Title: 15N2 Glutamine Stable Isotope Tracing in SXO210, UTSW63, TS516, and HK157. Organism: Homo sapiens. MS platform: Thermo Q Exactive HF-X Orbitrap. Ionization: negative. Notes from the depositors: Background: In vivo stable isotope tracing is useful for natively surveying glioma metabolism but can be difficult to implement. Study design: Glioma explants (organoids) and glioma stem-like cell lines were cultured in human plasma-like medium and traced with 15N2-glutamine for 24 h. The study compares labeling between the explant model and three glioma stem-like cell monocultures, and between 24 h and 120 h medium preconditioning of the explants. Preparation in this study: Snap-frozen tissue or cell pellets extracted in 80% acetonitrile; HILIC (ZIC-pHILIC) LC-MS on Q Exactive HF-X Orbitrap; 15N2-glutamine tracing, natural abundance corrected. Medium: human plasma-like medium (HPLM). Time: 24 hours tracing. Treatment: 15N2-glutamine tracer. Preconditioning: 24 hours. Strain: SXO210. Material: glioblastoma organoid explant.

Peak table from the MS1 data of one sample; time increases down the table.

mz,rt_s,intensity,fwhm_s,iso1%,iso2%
173.082,69,3.6e5,12,-,-
636.277,69,3.5e5,11,-,-
337.184,69,3.4e5,5,-,-
296.259,69,3.2e5,14,-,-
355.195,69,3.2e5,12,-,-
324.031,69,3.1e5,9,-,-
313.238,69,3.1e5,16,-,-
413.197,69,3.0e5,7,-,-
323.169,69,3.0e5,15,-,-
224.028,69,2.9e5,7,-,-
467.629,69,2.8e5,7,-,-
117.929,69,2.7e5,69,-,-
144.992,69,2.6e5,158,-,-
323.190,69,2.6e5,12,-,-
300.490,69,2.3e5,22,-,-
337.311,69,2.2e5,7,-,-
315.254,69,2.2e5,33,-,-
149.009,70,7.2e5,32,-,-
96.960,70,6.5e5,24,-,-
145.050,70,5.8e5,17,-,-
89.024,70,5.4e5,155,-,-
307.195,70,4.4e5,10,-,-
105.962,70,4.3e5,9,-,-
112.052,70,4.2e5,19,-,-
353.216,70,4.2e5,14,-,-
871.590,70,3.7e5,15,-,-
124.007,70,3.4e5,12,-,-
285.207,70,3.1e5,15,-,-
125.899,70,2.8e5,25,-,-
795.519,70,2.5e5,10,-,-
365.342,70,2.4e5,6,-,-
240.059,70,2.2e5,20,-,-
154.947,70,2.0e5,7,-,-
221.082,70,2.0e5,7,-,-
417.159,70,1.8e5,7,-,-
215.129,70,1.7e5,10,-,-
295.155,70,1.5e5,15,-,-
239.129,71,6.6e5,12,-,-
332.174,71,6.5e5,22,47,-
297.280,71,6.0e5,12,-,-
325.166,71,5.5e5,12,-,-
267.233,71,5.1e5,14,-,-
351.221,71,4.5e5,16,-,-
381.374,71,4.2e5,10,-,-
323.150,71,2.9e5,15,-,-
379.252,71,2.0e5,19,-,-
285.134,71,2.0e5,17,-,-
325.293,71,1.6e5,9,-,-
98.025,72,6.3e5,51,-,-
843.559,72,4.5e5,6,-,-
309.153,72,4.4e5,14,-,-
135.916,72,3.4e5,17,-,-
299.946,72,3.4e5,12,-,-
771.518,72,3.2e5,10,-,-
164.035,72,2.9e5,8,-,-
854.592,72,2.5e5,20,-,-
102.020,72,2.5e5,17,-,-
251.201,72,2.4e5,7,-,-
238.092,72,2.1e5,8,-,-
300.262,72,2.1e5,19,-,-
111.020,72,1.9e5,6,-,-
848.603,73,6.9e5,23,57,-
818.557,73,6.5e5,22,42,-
226.181,73,6.4e5,9,-,-
164.065,73,5.1e5,26,-,-
166.040,73,4.9e5,23,-,-
724.530,73,4.6e5,26,-,-
700.501,73,4.6e5,22,-,-
155.071,73,4.3e5,22,-,-
844.608,73,4.1e5,30,-,-
239.202,73,4.1e5,15,-,-
255.124,73,3.6e5,25,-,-
327.190,73,3.4e5,12,-,-
255.201,73,3.4e5,6,-,-
791.543,73,3.2e5,16,-,-
728.524,73,3.2e5,23,-,-
146.046,73,3.1e5,14,-,-
760.529,73,2.8e5,14,-,-
780.588,73,2.7e5,26,-,-
308.268,73,2.7e5,11,-,-
754.566,73,1.9e5,14,-,-
300.205,73,1.5e5,11,-,-
149.061,74,6.6e5,23,-,-
840.576,74,5.6e5,15,62,-
846.623,74,4.1e5,24,65,-
83.395,74,4.0e5,22,-,-
868.608,74,3.7e5,23,45,-
298.247,74,3.4e5,16,-,-
195.102,74,3.2e5,12,-,-
732.495,74,3.1e5,19,-,-
255.256,74,3.0e5,14,-,-
793.579,74,2.9e5,20,-,-
756.555,74,2.7e5,12,-,-
295.228,74,2.6e5,16,-,-
255.209,74,2.5e5,17,-,-
817.580,74,2.2e5,24,-,-
249.186,74,2.0e5,15,-,-
161.894,74,2.0e5,12,-,-
868.571,74,1.9e5,12,-,-
283.155,74,1.8e5,14,-,-
122.023,74,1.7e5,18,-,-
135.974,76,4.1e5,17,-,-
96.009,76,3.6e5,27,-,-
85.029,76,2.8e5,32,-,-
257.176,76,2.5e5,20,-,-
333.155,76,2.1e5,18,-,-
122.033,77,6.7e5,43,-,-
239.092,77,5.3e5,11,-,-
299.201,77,4.8e5,23,-,-
241.039,77,3.6e5,35,-,-
136.942,77,3.2e5,35,-,-
151.113,77,2.8e5,15,-,-
223.170,77,2.5e5,16,-,-
237.113,77,2.4e5,8,-,-
311.174,77,1.7e5,10,-,-
762.508,78,4.8e5,22,59,-
445.187,78,3.9e5,20,-,-
156.895,78,3.5e5,23,-,-
277.144,78,2.6e5,20,-,-
343.995,78,2.2e5,24,-,-
505.208,78,1.9e5,9,-,-
267.196,78,1.8e5,15,-,-
97.029,78,1.5e5,12,-,-
842.556,79,7.1e5,17,-,-
673.481,79,5.6e5,24,-,-
846.587,79,4.9e5,19,69,-
141.937,79,4.4e5,153,-,-
460.763,79,4.4e5,12,-,-
737.533,79,4.0e5,22,-,-
870.587,79,3.4e5,23,-,-
792.555,79,2.6e5,22,-,-
740.524,79,2.5e5,25,-,-
583.360,79,2.4e5,15,-,-
255.197,79,2.4e5,20,-,-
164.895,79,2.1e5,13,-,-
261.067,79,2.0e5,10,-,-
311.150,79,2.0e5,19,-,-
165.023,79,2.0e5,8,-,-
163.065,79,1.9e5,17,-,-
76.971,79,1.6e5,8,-,-
298.151,79,1.4e5,14,-,-
325.191,79,1.3e5,8,-,-
299.259,80,7.0e5,22,-,-
726.545,80,6.6e5,24,-,-
790.540,80,5.6e5,22,-,-
728.560,80,5.0e5,24,-,-
792.576,80,4.7e5,28,-,-
192.115,80,4.5e5,17,-,-
344.135,80,4.4e5,17,-,-
162.893,80,4.3e5,31,-,-
113.061,80,3.6e5,25,-,-
283.355,80,3.3e5,8,-,-
159.894,80,3.3e5,31,-,-
160.893,80,3.1e5,25,-,-
241.108,80,2.8e5,17,-,-
769.558,80,2.3e5,15,-,-
172.998,80,2.0e5,40,-,-
177.092,80,2.0e5,7,-,-
788.523,80,1.9e5,13,-,-
179.014,80,1.7e5,35,-,-
163.003,80,1.5e5,8,-,-
127.040,80,1.2e5,8,-,-
746.562,80,1.2e5,7,-,-
794.553,81,7.0e5,26,54,32
758.571,81,5.8e5,24,58,-
225.251,81,5.2e5,26,-,-
822.578,81,5.1e5,24,-,-
207.139,81,4.9e5,23,-,-
700.528,81,4.8e5,20,-,-
419.257,81,4.5e5,22,-,-
329.152,81,4.2e5,17,-,-
255.160,81,3.1e5,11,-,-
100.004,81,2.2e5,25,-,-
265.157,81,2.0e5,16,-,-
225.113,81,1.8e5,17,-,-
193.090,82,6.1e5,10,-,-
235.134,82,6.0e5,18,-,-
94.998,82,5.7e5,11,-,-
738.508,82,5.0e5,22,50,-
449.327,82,2.7e5,24,-,-
725.532,82,2.4e5,19,-,-
113.024,82,2.1e5,52,-,-
158.893,82,1.6e5,16,-,-
272.231,82,1.5e5,15,-,-
732.555,82,1.5e5,5,-,-
138.941,84,4.8e5,66,-,-
792.538,84,2.4e5,25,-,-
510.291,84,1.7e5,14,-,-
152.035,84,1.7e5,11,-,-
421.942,84,1.6e5,8,-,-
111.009,84,1.6e5,65,-,-
72.993,85,5.4e5,81,-,-
309.052,85,4.1e5,15,-,-
111.937,85,3.4e5,34,-,-
655.443,85,3.2e5,24,-,-
182.964,85,3.2e5,27,-,-
117.056,85,1.9e5,30,-,-
223.064,85,1.8e5,9,-,-
531.273,85,1.7e5,18,-,-
271.119,85,1.7e5,11,-,-
295.183,86,4.5e5,16,-,-
88.004,86,4.0e5,160,-,-
135.975,86,3.3e5,9,-,-
241.181,86,3.2e5,17,-,-
99.009,86,2.8e5,23,-,-
197.154,86,2.8e5,18,-,-
131.035,86,1.8e5,162,-,-
225.149,86,1.7e5,18,-,-
74.025,86,1.4e5,9,-,-
211.170,86,1.4e5,7,-,-
142.051,86,1.1e5,10,-,-
717.527,87,3.6e5,26,-,-
273.134,87,3.4e5,26,-,-
227.165,87,2.9e5,19,-,-
151.040,87,2.8e5,11,-,-
274.034,87,2.6e5,11,-,-
283.191,87,2.4e5,25,-,-
127.076,87,2.4e5,22,-,-
341.160,87,2.3e5,25,-,-
229.144,87,2.2e5,19,-,-
804.576,87,1.9e5,11,-,-
72.009,87,1.7e5,10,-,-
150.989,87,1.5e5,16,-,-
177.092,87,1.3e5,8,-,-
509.288,88,5.4e5,19,-,-
745.559,88,4.8e5,24,-,-
507.272,88,4.7e5,18,31,-
555.273,88,4.3e5,18,-,-
641.427,88,3.3e5,22,-,-
768.553,88,3.3e5,20,-,-
183.139,88,2.5e5,22,-,-
207.069,88,2.3e5,10,-,-
135.915,89,3.9e5,31,-,-
764.563,89,3.2e5,44,-,-
645.506,89,2.8e5,27,-,-
642.487,89,2.8e5,30,-,-
627.411,89,2.2e5,18,-,-
126.019,89,1.4e5,36,-,-
407.192,89,1.2e5,6,-,-
215.165,90,2.5e5,17,-,-
76.971,90,2.3e5,9,-,-
224.165,90,1.7e5,16,-,-
165.023,90,1.7e5,9,-,-
89.044,90,1.3e5,21,-,-
267.160,91,1.4e5,26,-,-
75.009,93,3.6e5,75,-,-
213.149,93,3.5e5,19,-,-
729.592,93,1.7e5,21,-,-
154.965,93,1.1e5,7,-,-
169.017,93,8.7e4,7,-,-
670.518,94,2.6e5,30,-,-
715.576,94,1.7e5,41,-,-
895.571,94,1.7e5,19,-,-
161.894,94,1.2e5,23,-,-
201.077,94,1.2e5,19,-,-
257.212,94,1.2e5,6,-,-
644.502,95,5.7e5,32,-,-
871.571,95,3.8e5,18,-,-
168.019,95,1.9e5,128,-,-
74.025,95,1.7e5,39,-,-
897.586,95,1.5e5,5,-,-
130.931,95,1.4e5,10,-,-
76.983,95,1.4e5,21,-,-
138.937,95,1.3e5,35,-,-
215.129,96,5.8e5,15,-,-
169.123,96,2.8e5,17,-,-
257.155,96,1.1e5,6,-,-
213.113,96,1.0e5,17,-,-
121.054,96,9.3e4,23,-,-
209.154,97,5.8e5,17,-,-
94.979,97,4.4e5,10,-,-
419.317,97,1.6e5,26,-,-
84.991,97,1.5e5,26,-,-
162.020,97,1.4e5,11,-,-
100.004,97,1.3e5,11,-,-
909.550,98,6.8e5,18,56,-
763.561,98,5.8e5,33,-,-
98.396,98,4.3e5,16,-,-
616.471,98,4.0e5,34,37,-
881.519,98,2.2e5,17,-,-
872.574,98,1.8e5,19,-,-
253.030,98,1.7e5,10,-,-
167.108,98,1.3e5,15,-,-
163.040,98,1.1e5,9,-,-
98.620,98,8.9e4,9,-,-
869.555,99,3.7e5,15,56,-
157.126,99,2.9e5,15,-,-
164.980,99,2.7e5,9,-,-
135.942,99,2.5e5,10,-,-
98.508,99,2.1e5,15,-,-
871.535,99,1.9e5,14,-,-
796.547,99,1.5e5,18,-,-
199.043,99,1.5e5,8,-,-
226.007,99,1.3e5,18,-,-
911.566,101,7.1e5,17,53,-
864.570,101,6.3e5,18,-,-
761.581,101,6.1e5,32,44,-
106.041,101,6.1e5,9,-,-
816.577,101,5.1e5,44,-,-
842.592,101,3.7e5,19,-,-
752.560,101,3.5e5,10,-,-
135.916,101,3.4e5,7,-,-
193.100,101,2.7e5,9,-,-
613.396,101,1.8e5,24,-,-
687.545,101,1.7e5,31,-,-
701.512,101,1.7e5,13,-,-
99.020,101,1.7e5,10,-,-
92.727,101,1.3e5,13,-,-
160.949,101,1.1e5,10,-,-
92.839,101,9.7e4,10,-,-
870.622,101,8.4e4,15,-,-
815.565,102,4.2e5,17,-,-
94.978,102,2.5e5,11,-,-
237.077,102,1.8e5,11,-,-
599.380,102,1.4e5,19,-,-
221.025,102,1.3e5,10,-,-
342.156,102,1.3e5,10,-,-
907.534,102,1.2e5,15,-,-
164.035,103,1.4e5,34,-,-
153.023,103,1.4e5,8,-,-
311.223,103,1.1e5,19,-,-
882.523,103,9.0e4,11,-,-
201.113,104,4.4e5,27,-,-
169.087,104,4.0e5,10,-,-
199.134,104,3.5e5,19,-,-
209.095,104,3.4e5,13,-,-
833.519,104,3.2e5,16,-,-
843.595,104,2.5e5,17,-,-
865.574,104,2.0e5,15,-,-
585.364,104,1.6e5,21,-,-
146.046,104,1.5e5,80,-,-
832.512,104,1.4e5,10,-,-
247.082,104,1.4e5,8,-,-
701.560,104,1.2e5,27,-,-
198.905,104,1.1e5,15,-,-
790.616,105,4.4e5,25,-,-
792.596,105,4.0e5,26,-,-
87.618,105,3.7e5,16,-,-
136.077,105,2.6e5,14,-,-
225.080,105,2.3e5,15,-,-
155.108,105,2.2e5,19,-,-
362.146,105,2.2e5,17,-,-
593.371,105,1.6e5,11,-,-
594.379,105,1.2e5,17,-,-
797.551,105,1.1e5,13,-,-
87.010,105,8.4e4,15,-,-
187.134,106,4.4e5,9,-,-
808.512,106,1.9e5,10,68,-
213.023,106,1.9e5,8,-,-
167.071,106,1.9e5,48,-,-
87.729,106,1.5e5,23,-,-
165.055,106,1.4e5,18,-,-
285.207,106,1.3e5,18,-,-
774.528,106,1.3e5,9,-,-
90.285,106,1.2e5,15,-,-
237.044,106,9.5e4,8,-,-
169.015,106,8.7e4,13,-,-
253.108,106,7.7e4,8,-,-
94.998,107,7.0e5,22,-,-
772.550,107,1.6e5,17,-,-
76.983,107,1.3e5,10,-,-
221.075,107,1.1e5,5,-,-
203.129,107,9.9e4,8,-,-
143.071,109,5.4e5,21,-,-
309.280,109,3.3e5,31,-,-
154.063,109,3.2e5,8,-,-
172.991,109,1.7e5,6,-,-
231.087,109,1.6e5,10,-,-
217.108,109,1.5e5,21,-,-
299.149,109,1.1e5,31,-,-
167.026,109,9.9e4,16,-,-
135.045,109,9.8e4,8,-,-
760.513,110,2.3e5,21,-,-
249.113,110,2.1e5,10,-,-
98.956,110,1.8e5,7,-,-
197.118,110,1.7e5,21,-,-
150.989,110,1.4e5,26,-,-
193.044,110,1.4e5,11,-,-
557.333,110,1.1e5,13,-,-
179.035,110,9.4e4,9,-,-
285.001,111,3.6e5,9,-,-
227.129,111,2.8e5,18,-,-
220.101,111,1.6e5,9,-,-
257.990,111,1.4e5,6,-,-
283.155,111,1.2e5,22,-,-
802.560,111,1.1e5,17,-,-
163.003,111,1.0e5,14,-,-
277.144,111,1.0e5,5,-,-
164.895,111,9.6e4,6,-,-
488.359,111,9.4e4,16,-,-
255.066,112,2.8e5,9,-,-
165.015,112,2.7e5,25,-,-
259.118,112,2.5e5,15,-,-
765.568,112,2.1e5,19,-,-
231.124,112,1.8e5,14,-,-
257.103,112,1.1e5,24,-,-
177.092,113,4.7e5,13,-,-
195.033,113,1.5e5,19,-,-
271.105,113,1.4e5,24,-,-
165.024,114,1.6e5,7,-,-
